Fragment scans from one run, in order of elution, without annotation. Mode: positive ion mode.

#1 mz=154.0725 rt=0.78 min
m/z intensity
154.074 100.00
125.005 19.80
105.041 9.95
125.053 8.97
133.013 6.40
134.056 4.79

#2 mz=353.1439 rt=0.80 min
m/z intensity
237.064 100.00
219.054 59.47
307.142 27.91
191.058 23.39
209.070 21.69
238.063 9.86
353.144 7.04
307.106 7.03
308.144 6.35
173.047 6.19
220.054 6.09
239.069 4.13
192.060 3.51
237.100 3.48
189.042 3.16

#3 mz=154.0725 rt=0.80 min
m/z intensity
154.073 100.00
125.052 15.44
114.044 10.19
115.045 6.91
151.036 6.61
96.034 6.10
134.055 6.05
136.102 6.00
143.068 4.09
135.102 3.63
133.014 2.02

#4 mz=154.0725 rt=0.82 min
m/z intensity
154.074 100.00
105.040 13.75
151.027 8.15
96.034 5.58
125.051 5.55
133.020 5.47
114.040 5.02
136.103 2.70
134.936 2.04
112.994 1.99
136.939 1.93
125.002 1.87
95.998 1.80
134.063 1.67
134.981 1.57
115.008 1.37

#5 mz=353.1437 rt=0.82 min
m/z intensity
237.064 100.00
219.053 54.83
307.142 34.79
209.069 20.37
191.057 15.11
173.048 6.79
238.068 6.06
307.105 4.52
308.143 4.40
239.064 3.59

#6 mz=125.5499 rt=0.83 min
m/z intensity
114.040 100.00
99.005 57.69
106.995 57.69
107.947 25.82
107.958 18.68
78.061 16.48

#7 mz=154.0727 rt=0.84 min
m/z intensity
154.074 100.00
105.038 17.94
134.058 10.00
133.016 5.01
125.052 4.32
96.032 4.01
136.106 3.66
114.048 3.33
87.026 2.29
151.028 2.02
78.022 1.81
116.009 1.58
125.078 1.53
137.118 1.53
118.104 1.46
128.994 1.29
130.998 0.96

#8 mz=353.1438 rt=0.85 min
m/z intensity
237.063 100.00
219.053 66.50
307.142 41.80
209.068 18.41
191.057 14.29
173.047 8.05
238.066 7.64
353.146 6.90
220.058 5.68
189.042 3.84
308.142 3.28

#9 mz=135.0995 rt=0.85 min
m/z intensity
117.090 100.00
104.029 19.20
105.036 15.86
77.053 14.53
118.047 13.02

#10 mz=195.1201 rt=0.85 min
m/z intensity
195.121 100.00
133.086 23.41
89.055 10.44
177.107 7.53
151.148 6.36
135.045 4.86
90.066 4.52
175.975 4.42
135.109 4.23
117.091 3.98
176.976 3.69
179.061 3.64
107.050 3.59
107.069 3.35
91.085 3.16
177.068 1.07

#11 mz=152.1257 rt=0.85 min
m/z intensity
135.101 100.00
117.091 47.39
133.014 4.24
152.129 4.18
99.086 4.12
96.029 3.44
115.009 3.13
136.105 3.13

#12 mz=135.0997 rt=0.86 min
m/z intensity
117.087 100.00
135.099 51.95
77.059 44.68
113.962 38.79
118.096 37.11
126.053 25.98
105.038 19.06
113.029 16.86
129.980 12.48
99.081 11.98

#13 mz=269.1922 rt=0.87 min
m/z intensity
135.100 100.00
117.090 25.12
136.103 9.45
133.085 3.72

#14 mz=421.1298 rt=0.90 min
m/z intensity
305.050 100.00
241.036 40.11
287.039 37.11
211.063 31.74
421.135 21.28
193.054 17.92
217.103 15.33
191.057 15.08
259.046 13.23
182.996 11.90
157.086 11.47
304.127 10.55
300.215 8.12
173.100 7.79
323.053 7.79
242.039 7.29
290.096 6.87
287.074 6.53

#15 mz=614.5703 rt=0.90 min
m/z intensity
154.075 100.00
547.535 93.07
548.026 62.89
556.539 50.68
307.131 40.06
526.972 39.75
557.540 38.75
429.837 37.74
434.973 35.77
503.931 28.15
455.550 27.81
464.971 26.83
584.911 26.83
407.495 23.51
520.403 22.18
157.068 21.85
209.065 21.85
359.072 20.53

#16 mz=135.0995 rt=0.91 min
m/z intensity
117.091 100.00
135.099 33.40
118.093 12.61
99.085 8.62
78.061 6.22
126.040 5.75
127.027 5.10
118.956 4.08

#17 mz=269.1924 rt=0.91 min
m/z intensity
135.102 100.00
117.093 23.40
118.092 11.30
136.099 6.44
154.010 4.07
163.102 3.57
145.084 3.41
89.058 3.37
157.083 3.33
223.142 3.28

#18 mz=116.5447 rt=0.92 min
m/z intensity
114.043 100.00
99.043 48.56

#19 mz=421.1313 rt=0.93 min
m/z intensity
305.049 100.00
287.037 76.46
211.064 57.96
241.037 39.50
307.153 36.72
193.054 29.79
306.053 19.86
209.073 17.20
285.093 14.89
194.061 11.43
259.042 11.43
189.022 11.08
286.075 11.08
217.100 9.81
375.136 9.81
158.084 9.58
304.099 9.24
218.108 9.12

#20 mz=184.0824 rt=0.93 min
m/z intensity
126.044 100.00
184.084 89.99
117.037 63.77
154.071 61.47
138.028 41.43
133.021 38.50
159.970 37.21
117.979 34.30
143.993 32.37
178.981 29.79
114.957 21.03
127.035 19.74
113.960 16.83
144.995 15.21
149.002 8.42
143.092 4.86

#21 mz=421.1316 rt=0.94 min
m/z intensity
305.049 100.00
211.064 60.06
241.037 58.45
193.054 55.42
287.039 40.04
217.105 37.92
306.055 22.41
259.035 21.91
421.134 21.53
231.046 17.13
237.071 16.13
221.129 12.98
260.047 10.71
307.128 10.58
305.106 10.46
290.128 9.70
293.014 9.07
260.958 8.69

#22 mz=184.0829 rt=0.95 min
m/z intensity
126.044 100.00
135.047 72.56
184.084 61.57
131.974 44.51
154.077 39.62
134.059 38.40
159.959 31.10
162.009 26.83
142.963 25.29
88.932 25.00
124.955 24.69
130.965 23.78
181.032 22.86
165.009 21.95
177.981 18.90
160.971 13.72
117.034 3.35

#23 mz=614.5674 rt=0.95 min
m/z intensity
154.073 100.00
547.520 86.08
307.139 45.26
549.520 20.23
548.035 19.48
360.431 17.81
394.433 17.81
307.174 15.03
209.074 14.84
460.504 14.66
433.487 13.54
407.463 13.17
456.918 12.99
545.363 12.43
478.296 12.06
210.073 10.21
364.012 10.21
316.855 10.02

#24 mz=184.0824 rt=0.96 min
m/z intensity
154.076 100.00
184.084 91.85
126.044 90.87
177.978 72.56
159.971 68.31
155.061 42.82
133.057 39.87
155.035 36.28
163.058 34.30
108.960 29.08
129.114 28.10
104.031 26.81
117.955 26.81
118.033 26.46
133.979 25.49
143.995 24.51
162.004 24.18
156.137 23.85

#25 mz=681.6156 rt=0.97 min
m/z intensity
547.526 100.00
154.075 79.15
548.032 38.60
307.141 38.18
556.546 20.23
614.567 17.57
133.020 12.98
173.050 11.36
156.070 8.94
444.927 8.94
677.958 8.38
172.030 8.14
576.008 8.06
557.542 7.90
565.241 7.82
155.073 7.33
557.031 7.25
512.185 7.01

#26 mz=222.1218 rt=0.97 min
m/z intensity
154.074 100.00
125.051 10.28
145.071 7.17
155.078 6.93
87.029 6.10
134.061 5.84
203.074 4.36
207.055 3.76
163.078 3.30
115.004 3.22
156.071 3.19
186.086 3.06

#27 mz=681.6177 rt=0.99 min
m/z intensity
154.075 100.00
547.534 29.10
548.038 20.83
307.140 16.55
556.526 11.43
481.515 10.24
439.411 10.16
125.052 9.73
308.137 9.22
211.946 8.79
548.526 7.51
615.098 7.25
210.916 7.17
557.042 7.17
433.955 6.91
547.966 6.91
247.933 6.65
551.372 6.65

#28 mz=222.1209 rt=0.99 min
m/z intensity
154.074 100.00
105.039 13.79
125.051 11.49
114.043 10.06
156.071 6.54
155.076 5.36
133.016 4.14
209.064 4.07
195.124 3.86
96.033 3.70
191.057 3.44
165.030 3.40

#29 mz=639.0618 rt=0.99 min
m/z intensity
504.977 100.00
388.896 75.88
370.889 66.11
408.985 48.85
505.971 40.23
507.979 39.94
334.862 37.06
390.885 34.20
316.854 32.47
409.981 30.18
337.934 27.88
473.936 26.15
506.981 24.13
313.005 23.56
388.974 20.40
485.970 20.40
368.879 19.25
450.835 17.81

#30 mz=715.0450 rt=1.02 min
m/z intensity
580.962 100.00
446.858 47.05
428.853 40.38
466.959 31.81
392.833 26.46
408.916 26.10
411.843 24.00
410.841 21.90
542.597 21.72
467.964 20.95
486.974 20.95
374.792 19.43
451.996 19.43
582.950 18.09
447.891 17.71
368.885 17.33
390.997 17.14
560.923 16.76

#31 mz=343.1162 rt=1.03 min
m/z intensity
307.142 100.00
227.035 63.18
343.117 45.07
191.057 40.67
229.030 20.40
189.040 15.01
245.060 10.26
267.100 9.89
173.044 9.51
209.077 9.26
157.084 9.01
247.049 8.64
207.054 8.51
305.126 7.89
207.025 7.51
259.981 6.38
308.153 6.38
328.156 6.26

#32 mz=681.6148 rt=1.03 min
m/z intensity
547.538 100.00
154.074 90.38
307.143 62.55
548.019 34.62
614.573 34.23
191.054 25.12
556.547 22.81
173.049 20.13
615.078 19.62
565.962 18.97
215.039 13.72
677.984 13.46
354.837 12.82
549.038 12.56
112.990 11.02
547.607 11.02
209.068 10.38
550.928 10.25

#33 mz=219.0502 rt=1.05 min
m/z intensity
154.074 100.00
219.054 54.35
125.052 25.68
191.058 23.35
189.042 22.57
209.068 22.18
169.038 18.54
210.070 14.53
163.080 14.14
217.105 12.71
182.073 11.68
133.012 10.50
173.127 7.91
173.052 7.65
184.968 7.65
128.985 7.01
151.024 6.49
207.048 5.32

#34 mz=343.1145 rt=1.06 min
m/z intensity
227.038 100.00
307.141 93.99
343.112 48.75
229.029 44.09
308.148 36.35
252.099 29.39
189.041 28.44
191.058 28.25
163.090 25.73
209.066 22.63
219.057 19.92
209.021 19.53
167.029 18.57
173.043 17.60
245.051 17.02
306.143 16.83
327.203 16.44
306.691 13.73

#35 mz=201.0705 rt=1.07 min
m/z intensity
201.071 100.00
178.976 13.78
184.963 11.99
175.092 9.08

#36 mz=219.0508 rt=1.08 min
m/z intensity
154.074 100.00
219.052 76.90
209.065 50.29
217.107 29.98
207.049 14.89
191.057 13.22
171.032 12.48
194.942 10.99
181.073 9.41
133.015 8.94
190.101 8.47
202.033 8.01
90.974 7.45
173.052 7.17
204.085 6.89
211.072 6.80
183.004 6.70
154.111 5.59

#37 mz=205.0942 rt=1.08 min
m/z intensity
188.071 100.00
146.057 13.45
189.075 10.46
159.093 9.22
147.019 5.43
148.057 4.88
119.036 3.44
174.066 3.39

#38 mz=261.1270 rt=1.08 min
m/z intensity
219.052 100.00
237.059 91.94
157.077 51.58
189.053 42.44
259.114 31.93
245.051 29.13
175.091 20.70
238.068 20.35
129.061 4.91
203.070 3.86
222.057 3.86

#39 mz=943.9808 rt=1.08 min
m/z intensity
943.989 100.00
202.076 13.15
791.420 12.99
828.873 12.66
751.331 11.69
773.333 11.69
713.682 11.20
640.839 10.88
790.746 10.71
756.043 9.09
581.995 8.76
745.724 8.76
766.801 8.61
845.790 7.63

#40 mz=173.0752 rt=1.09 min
m/z intensity
173.078 100.00
154.070 97.90
133.056 36.94
131.034 31.84
105.040 31.23
150.011 17.42

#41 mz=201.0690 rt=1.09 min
m/z intensity
159.095 100.00
154.070 74.62
184.966 59.83
177.983 59.02
188.034 38.53
142.119 28.70

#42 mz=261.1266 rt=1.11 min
m/z intensity
237.060 100.00
219.054 95.19
210.989 55.28
238.069 53.96
191.058 52.64
210.066 42.55
212.941 38.15
220.051 34.21
207.049 32.02
209.066 32.02
259.157 31.15
231.094 29.83

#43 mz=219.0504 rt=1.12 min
m/z intensity
209.065 100.00
191.058 87.40
219.050 85.01
207.051 36.82
154.054 31.74
157.089 28.44
184.121 26.05
112.990 22.46
217.102 14.67
90.974 6.88
137.090 5.99

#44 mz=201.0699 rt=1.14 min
m/z intensity
201.073 100.00
162.006 16.27
193.095 14.75
84.958 13.90
164.971 7.46

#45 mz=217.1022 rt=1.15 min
m/z intensity
217.103 100.00
191.059 4.58
198.962 3.07
149.016 2.87
207.051 2.30
97.100 2.08
157.085 2.08
173.044 2.06
195.077 2.06
215.088 1.91
131.000 1.41
209.064 0.79
158.161 0.77

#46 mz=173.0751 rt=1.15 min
m/z intensity
173.076 100.00
160.982 15.70
133.013 15.30
99.078 11.64
156.105 8.12
154.068 5.95
150.013 2.71

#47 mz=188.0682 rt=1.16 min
m/z intensity
188.071 100.00
146.061 46.78
118.074 14.22
143.996 13.20
119.057 13.05
110.104 12.02
123.079 12.02
169.054 10.27
152.970 3.37

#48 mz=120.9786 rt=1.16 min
m/z intensity
84.960 100.00
120.979 57.52
102.971 32.32
88.021 22.56
86.991 15.42

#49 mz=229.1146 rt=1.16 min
m/z intensity
183.110 100.00
212.114 92.94
182.124 45.44
178.924 44.95
209.939 42.41
187.116 27.26
211.108 18.68

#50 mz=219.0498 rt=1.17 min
m/z intensity
219.052 100.00
152.034 17.16
191.053 15.93
154.077 14.99
209.069 13.96
173.056 13.44
171.028 13.13
189.041 12.72
112.988 11.89
176.944 10.44
82.945 7.97
181.036 6.93
201.113 6.82
203.076 6.72
207.054 6.20
173.020 5.90
217.090 5.90
131.000 3.62

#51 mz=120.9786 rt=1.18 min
m/z intensity
120.980 100.00
84.960 51.56
102.973 48.61
100.106 9.30

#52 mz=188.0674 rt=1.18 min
m/z intensity
188.071 100.00
146.057 36.35
152.951 25.51
180.024 14.39
144.080 13.38
171.083 8.33
146.111 5.55

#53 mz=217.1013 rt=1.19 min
m/z intensity
217.103 100.00
157.104 3.25
157.074 2.73
151.028 1.99
191.062 1.50
198.950 1.36
199.988 1.31

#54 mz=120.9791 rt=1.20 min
m/z intensity
84.959 100.00
120.980 74.56
102.970 63.53
102.007 27.10
91.046 4.01

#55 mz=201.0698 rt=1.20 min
m/z intensity
201.071 100.00
85.121 8.46
156.069 8.15
182.905 6.60
164.965 6.40
184.963 3.10

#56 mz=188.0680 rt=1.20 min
m/z intensity
146.063 100.00
188.069 89.89
170.960 31.23
152.952 30.64
147.054 26.88
145.084 25.44
131.081 17.35
128.075 8.09
110.067 6.07
162.002 5.78
143.069 4.91

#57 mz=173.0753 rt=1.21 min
m/z intensity
173.078 100.00
154.081 36.55
156.962 10.49
155.018 4.17
154.844 3.63

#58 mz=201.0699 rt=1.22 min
m/z intensity
201.073 100.00
196.983 12.89
141.963 12.63
166.959 10.13
164.966 9.74
194.987 8.29
184.968 7.37

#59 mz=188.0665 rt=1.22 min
m/z intensity
188.070 100.00
146.060 89.75
125.984 28.49
143.998 25.49
153.088 25.49
95.088 21.00
143.989 19.25

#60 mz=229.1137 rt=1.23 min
m/z intensity
183.114 100.00
229.118 36.62
99.043 28.88
157.085 24.06
87.100 22.80
84.043 22.18
211.106 20.92
167.145 19.67
181.953 19.25
170.957 16.94
116.070 16.11
191.177 14.44
192.952 12.13
118.095 10.88
213.126 9.20

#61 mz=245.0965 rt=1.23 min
m/z intensity
245.100 100.00
165.087 10.94
216.967 10.62
188.072 9.78
215.025 9.67
99.048 9.15
133.973 6.73
142.973 6.73
229.122 5.57

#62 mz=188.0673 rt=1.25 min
m/z intensity
188.070 100.00
146.087 19.43
134.942 17.11
176.989 16.94
144.079 12.29
146.064 12.29

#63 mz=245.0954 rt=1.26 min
m/z intensity
245.099 100.00
151.067 16.38
191.060 11.82
168.077 11.68
227.065 11.40
225.995 11.11

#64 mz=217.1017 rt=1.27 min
m/z intensity
217.102 100.00
157.083 33.42
198.959 9.96
174.974 5.36
190.980 4.66
199.997 4.60
189.043 4.54
112.984 4.25
191.061 2.68

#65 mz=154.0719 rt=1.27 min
m/z intensity
154.074 100.00
114.044 25.24
148.010 19.04
142.982 17.65
93.037 16.87
106.994 15.94
125.956 13.00
137.106 11.46
125.001 10.83
115.005 7.74
136.105 7.59
126.887 3.71

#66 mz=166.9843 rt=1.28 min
m/z intensity
166.986 100.00
149.101 21.58
138.991 19.96
148.983 18.33
151.013 16.94
84.957 4.41

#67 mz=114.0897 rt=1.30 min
m/z intensity
114.092 100.00
102.027 19.65
88.023 18.42
85.061 13.68
97.027 11.76

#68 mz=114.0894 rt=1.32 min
m/z intensity
114.091 100.00
114.210 2.46

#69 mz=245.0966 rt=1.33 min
m/z intensity
191.036 100.00
163.110 83.22
229.130 67.85
223.089 62.78
169.016 62.05
125.103 57.66
216.990 55.46
202.896 46.71
237.031 40.88
217.082 26.28

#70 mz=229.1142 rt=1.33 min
m/z intensity
229.113 100.00
209.051 50.76
87.101 36.47
116.070 34.58
209.069 33.09
118.072 32.33
183.114 31.57
184.124 31.57
210.955 30.45
195.137 23.31
149.012 22.55
156.962 16.54
148.952 6.77

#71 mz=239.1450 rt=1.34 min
m/z intensity
239.147 100.00
89.059 36.60
133.085 16.72
195.120 12.05
183.118 11.51
127.048 11.29
207.055 10.86
198.953 9.88
163.073 9.55
85.098 9.45
210.080 9.23
178.117 8.91
223.142 7.28
131.028 7.06
214.926 6.73
223.131 6.62
175.052 5.97
107.058 4.56

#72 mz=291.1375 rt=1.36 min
m/z intensity
291.140 100.00
157.083 11.14
158.086 1.02
159.083 0.96
157.013 0.87
233.075 0.84
234.955 0.79
194.913 0.78
210.930 0.66
180.069 0.62
132.104 0.58
168.963 0.58

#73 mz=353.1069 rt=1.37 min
m/z intensity
307.106 100.00
237.064 40.28
219.053 19.76
263.077 14.73
308.108 9.12
353.110 6.82
281.090 6.55
217.110 5.68
181.045 5.57
289.089 5.51
215.023 5.40
322.896 5.13
191.060 5.08
261.115 5.08
193.042 4.91
220.056 4.53
276.989 3.71
334.027 3.60

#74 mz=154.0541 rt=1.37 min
m/z intensity
154.056 100.00
105.037 36.33
135.948 32.76
136.101 29.71
125.003 22.07
142.987 19.36
115.966 17.99
107.992 15.28
137.074 14.94
132.040 12.40

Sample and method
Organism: Homo sapiens
MS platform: maXis
Study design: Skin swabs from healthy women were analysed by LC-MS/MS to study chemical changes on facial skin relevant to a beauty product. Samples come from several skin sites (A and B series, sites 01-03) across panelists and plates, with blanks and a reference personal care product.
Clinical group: healthy
Material: facial skin swab
Method: C18 reverse phase, ESI positive, maXis
Extract: ethanol-water 1:1
Title: Shiseido skin samples
